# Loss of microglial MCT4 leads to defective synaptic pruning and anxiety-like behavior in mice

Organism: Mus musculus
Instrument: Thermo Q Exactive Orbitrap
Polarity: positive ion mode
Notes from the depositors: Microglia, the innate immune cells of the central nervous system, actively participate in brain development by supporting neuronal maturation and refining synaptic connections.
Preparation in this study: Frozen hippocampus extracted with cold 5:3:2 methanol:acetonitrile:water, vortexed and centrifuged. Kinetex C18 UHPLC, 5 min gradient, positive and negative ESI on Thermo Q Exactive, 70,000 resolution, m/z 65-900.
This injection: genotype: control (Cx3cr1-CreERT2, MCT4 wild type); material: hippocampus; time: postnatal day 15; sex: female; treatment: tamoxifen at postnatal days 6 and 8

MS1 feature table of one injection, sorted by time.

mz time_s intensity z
110.017 92 1.5e5 -
182.977 92 1.4e5 -
208.191 92 8.5e4 -
160.970 92 7.3e4 -
339.904 92 6.4e4 -
141.953 92 6.0e4 -
230.890 92 5.8e4 -
158.973 92 5.7e4 -
131.969 92 5.2e4 -
135.970 92 4.6e4 -
125.038 92 4.3e4 -
201.991 92 4.2e4 -
124.544 92 4.1e4 -
168.964 92 4.0e4 -
150.996 92 3.7e4 -
176.950 92 3.5e4 -
224.996 92 3.4e4 -
157.029 92 3.0e4 -
132.066 92 2.8e4 -
217.960 92 2.8e4 -
111.023 92 8.1e4 -
100.932 92 8.3e4 -
305.900 92 7.9e4 -
289.927 92 7.3e4 -
115.968 92 5.7e4 -
138.986 92 4.6e4 -
122.097 92 4.2e4 -
112.021 92 4.2e4 -
181.123 92 3.2e4 -
125.961 92 2.8e4 -
113.968 93 1.6e5 -
146.962 93 1.1e5 -
140.068 93 7.7e4 -
154.967 93 6.9e4 -
319.114 93 6.1e4 -
269.284 93 4.3e4 -
184.990 93 6.0e4 -
77.043 93 3.9e4 -
230.009 93 3.3e4 -
116.524 93 3.3e4 -
129.091 93 3.2e4 -
169.006 93 2.9e4 -
111.538 94 3.7e4 -
185.154 94 3.2e4 -
154.984 94 1.7e5 -
98.509 94 1.4e5 -
276.897 94 8.0e4 -
108.518 94 7.4e4 -
117.982 94 5.0e4 -
331.915 94 4.6e4 -
370.052 94 4.1e4 -
138.991 94 3.7e4 -
88.525 94 3.0e4 -
139.982 94 4.8e5 -
141.965 94 5.1e4 -
113.036 94 5.0e4 -
119.957 94 3.0e4 -
267.268 94 2.7e4 -
110.027 94 2.5e4 -
183.986 95 1.2e5 -
133.975 95 8.8e4 -
112.520 95 5.7e4 -
184.074 95 2.6e4 -
77.999 95 6.1e5 -
115.964 96 3.7e5 -
130.967 96 2.0e5 -
242.100 96 1.3e5 -
113.967 96 1.1e5 -
89.002 96 4.5e4 -
170.563 96 3.7e4 -
110.009 96 3.7e4 -
154.059 96 3.3e4 -
123.965 96 3.2e4 -
417.847 96 3.0e4 -
140.982 96 2.8e4 -
118.065 96 2.6e4 -
159.055 96 2.5e4 -
68.993 96 3.3e5 -
158.036 96 6.8e4 -
137.096 96 4.3e4 -
165.983 96 4.2e4 -
152.057 96 3.7e4 -
241.216 96 3.6e4 -
307.585 96 3.5e4 -
211.169 96 3.1e4 -
250.147 96 2.9e4 -
82.519 96 2.6e4 -
82.019 96 3.1e4 -
189.980 97 2.8e4 -
111.541 97 2.0e5 -
220.118 98 6.7e5 1
178.549 98 5.3e4 -
167.977 98 5.3e4 -
391.284 98 4.1e4 -
405.010 98 3.1e4 -
143.107 98 2.5e4 -
173.117 98 4.0e4 -
94.521 98 3.0e4 -
85.028 98 2.7e4 -
234.170 98 2.4e4 -
